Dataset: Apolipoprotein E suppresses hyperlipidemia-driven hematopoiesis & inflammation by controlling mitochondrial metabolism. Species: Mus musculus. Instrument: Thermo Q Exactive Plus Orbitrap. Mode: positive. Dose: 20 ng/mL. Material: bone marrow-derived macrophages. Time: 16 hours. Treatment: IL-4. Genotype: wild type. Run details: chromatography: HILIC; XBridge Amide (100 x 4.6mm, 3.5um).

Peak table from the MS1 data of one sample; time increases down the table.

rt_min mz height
3.82 680.3293 2.4e5
3.82 640.7041 2.2e5
3.82 652.4110 1.9e5
3.82 525.2881 1.7e5
3.82 636.9037 1.6e5
3.88 437.2357 2.8e5
3.90 393.2095 2.1e5
3.90 224.0880 1.9e5
3.93 222.0549 9.2e5
3.93 120.9662 2.9e5
3.93 136.9402 2.7e5
3.93 104.9923 2.4e5
3.93 222.0050 1.7e5
3.93 146.0188 1.3e5
3.93 206.0273 7.8e4
3.96 206.0774 8.4e5
3.96 241.0495 3.0e5
3.96 225.0718 2.2e5
3.96 732.5517 1.6e5
3.96 237.9789 8.4e4
3.96 166.0543 8.0e4
4.02 183.0614 4.2e5
4.02 200.0229 1.7e5
4.02 199.0389 1.6e5
4.02 724.5257 8.5e4
4.05 167.0484 3.1e5
4.05 321.1306 2.2e5
4.05 140.0016 1.8e5
4.05 195.1118 1.7e5
4.05 349.1829 1.6e5
4.05 187.0938 8.8e4
4.05 768.5861 8.2e4
4.05 124.0239 8.1e4
4.07 261.1307 9.1e5
4.07 60.0446 6.9e5
4.07 305.1566 4.7e5
4.07 277.1045 4.0e5
4.07 253.1754 3.8e5
4.07 295.1307 1.7e5
4.07 239.0789 1.1e5
4.10 287.1962 4.9e5
4.10 267.0992 3.7e5
4.10 231.1199 3.2e5
4.10 226.1646 2.8e5
4.10 315.1909 2.5e5
4.10 283.0941 2.3e5
4.10 365.1566 2.0e5
4.10 265.1407 1.5e5
4.10 267.1203 1.3e5
4.10 331.2220 1.3e5
4.10 343.2221 1.2e5
4.10 279.1565 1.2e5
4.10 343.2585 1.1e5
4.10 184.0454 9.5e4
4.10 223.1535 8.0e4
4.10 247.0941 7.9e4
4.13 146.1651 1.0e6
4.13 520.3323 5.7e5
4.13 138.0913 5.0e5
4.13 182.0811 4.9e5
4.13 209.0518 4.9e5
4.13 251.1252 3.3e5
4.13 564.3578 2.8e5
4.13 285.2282 2.8e5
4.13 301.2120 2.3e5
4.13 217.1715 2.1e5
4.13 315.2272 1.8e5
4.13 273.1683 1.3e5
4.13 324.1580 1.3e5
4.13 340.2588 1.1e5
4.13 345.2014 1.1e5
4.13 316.1953 9.2e4
4.13 268.9804 8.7e4
4.13 236.1643 8.3e4
4.13 204.1230 7.7e4
4.16 90.0549 1.7e6
4.16 432.2797 1.7e6
4.16 225.0293 1.1e6
4.16 476.3059 9.4e5
4.16 227.1751 6.6e5
4.16 283.1748 6.2e5
4.16 262.1647 5.5e5
4.16 184.0028 5.4e5
4.16 257.2018 4.6e5
4.16 130.1590 4.5e5
4.16 250.1647 4.4e5
4.16 302.2434 4.3e5
4.16 252.1593 3.8e5
4.16 209.1382 3.5e5
4.16 253.1907 3.4e5
4.16 150.0549 2.8e5
4.16 278.1053 2.5e5
4.16 288.1803 2.5e5
4.16 243.1589 2.4e5
4.16 158.1538 2.3e5
4.16 235.9128 2.2e5
4.16 180.1089 2.2e5
4.16 329.2065 2.1e5
4.16 364.1891 1.9e5
4.16 182.1385 1.7e5
